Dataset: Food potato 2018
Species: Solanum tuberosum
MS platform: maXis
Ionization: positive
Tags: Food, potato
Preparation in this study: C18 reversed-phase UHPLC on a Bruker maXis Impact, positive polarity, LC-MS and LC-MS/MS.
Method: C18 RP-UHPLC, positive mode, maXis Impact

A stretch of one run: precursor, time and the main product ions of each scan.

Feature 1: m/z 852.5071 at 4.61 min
-----
> 852.507;100%
> 850.504;1%
> 116.069;1%
-----

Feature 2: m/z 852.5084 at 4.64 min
-----
> 852.506;100%
> 850.495;2%
-----

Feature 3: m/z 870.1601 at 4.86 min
-----
> 868.504;100%
> 116.075;3%
-----

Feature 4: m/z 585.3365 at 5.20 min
-----
> 216.121;100%
> 585.339;44%
> 371.215;41%
> 123.118;18%
> 202.107;18%
> 217.125;16%
> 176.089;10%
> 324.220;9%
> 159.067;8%
> 115.038;5%
-----

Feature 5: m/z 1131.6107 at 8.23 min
-----
> 534.488;100%
> 516.478;42%
> 535.492;35%
> 598.137;24%
> 262.253;20%
> 261.038;18%
> 162.076;17%
> 1131.620;17%
> 517.482;15%
> 952.538;11%
-----

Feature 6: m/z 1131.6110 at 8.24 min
-----
> 534.489;100%
> 516.478;47%
> 535.490;38%
> 262.252;21%
> 261.037;20%
> 598.140;20%
> 1131.618;20%
> 162.076;19%
> 517.481;14%
> 952.539;8%
-----

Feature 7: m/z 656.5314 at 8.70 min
-----
> 133.084;100%
> 177.112;72%
> 89.063;45%
> 656.529;40%
> 639.509;39%
> 313.313;34%
> 225.261;29%
> 85.103;24%
> 221.140;21%
> 415.254;21%
-----

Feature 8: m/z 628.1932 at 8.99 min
-----
> 355.070;100%
> 223.062;59%
> 299.062;55%
> 285.010;38%
> 356.069;34%
> 359.029;25%
> 225.043;23%
> 357.068;21%
> 300.063;17%
> 371.101;17%
-----

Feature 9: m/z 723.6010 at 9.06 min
-----
> 723.600;100%
> 365.107;1%
-----

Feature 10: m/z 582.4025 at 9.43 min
-----
> 582.403;100%
> 558.020;4%
-----

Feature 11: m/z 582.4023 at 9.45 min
-----
> 582.403;100%
-----

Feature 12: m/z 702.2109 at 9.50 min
-----
> 355.069;100%
> 299.060;53%
> 223.063;45%
> 356.069;37%
> 359.028;30%
> 285.008;27%
> 371.102;23%
> 357.065;20%
> 429.085;17%
> 225.042;16%
-----

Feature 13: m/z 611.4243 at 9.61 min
-----
> 611.425;100%
> 283.259;3%
-----

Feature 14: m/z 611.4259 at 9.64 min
-----
> 611.424;100%
> 365.105;4%
> 283.262;2%
-----

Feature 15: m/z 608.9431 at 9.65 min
-----
> 117.092;100%
-----

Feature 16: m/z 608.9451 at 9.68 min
-----
> 365.102;100%
-----

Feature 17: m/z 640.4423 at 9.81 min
-----
> 640.447;100%
> 365.100;6%
> 115.112;4%
> 311.288;3%
-----

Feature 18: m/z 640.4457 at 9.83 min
-----
> 640.446;100%
> 173.155;2%
> 203.053;2%
-----

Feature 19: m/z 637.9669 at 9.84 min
-----
> 365.110;100%
> 173.154;91%
> 283.262;87%
> 311.296;78%
-----

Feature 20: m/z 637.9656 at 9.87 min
-----
> 203.054;100%
-----

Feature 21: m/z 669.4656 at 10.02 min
-----
> 669.466;100%
> 365.105;3%
-----

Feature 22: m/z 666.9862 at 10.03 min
-----
> 173.153;100%
> 365.103;48%
-----

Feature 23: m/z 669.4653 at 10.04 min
-----
> 669.465;100%
> 365.106;2%
> 173.152;2%
-----

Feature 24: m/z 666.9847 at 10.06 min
-----
> 365.106;100%
> 173.153;89%
-----

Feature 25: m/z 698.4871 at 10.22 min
-----
> 698.487;100%
> 365.108;16%
> 203.054;6%
-----

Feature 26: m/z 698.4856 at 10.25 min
-----
> 698.486;100%
> 365.107;8%
> 173.154;5%
> 115.112;2%
> 366.108;2%
-----

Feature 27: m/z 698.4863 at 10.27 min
-----
> 698.488;100%
> 365.104;9%
> 173.154;2%
> 445.318;2%
-----

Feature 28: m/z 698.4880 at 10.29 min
-----
> 698.485;100%
> 365.106;11%
> 173.152;7%
> 203.050;5%
-----

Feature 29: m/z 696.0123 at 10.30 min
-----
> 365.107;100%
> 115.111;41%
> 185.133;35%
> 190.898;34%
-----

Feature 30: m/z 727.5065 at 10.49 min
-----
> 727.506;100%
> 365.113;4%
-----

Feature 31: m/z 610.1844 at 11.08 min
-----
> 355.069;100%
> 299.060;52%
> 285.009;42%
> 239.095;38%
> 356.070;29%
> 221.083;22%
> 357.067;21%
> 167.054;19%
> 266.996;16%
> 418.995;16%
-----

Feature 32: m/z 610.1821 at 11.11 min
-----
> 355.070;100%
> 299.061;59%
> 239.095;48%
> 356.070;33%
> 285.008;32%
> 149.043;28%
> 221.083;25%
> 357.069;21%
> 281.050;16%
> 418.996;16%
-----
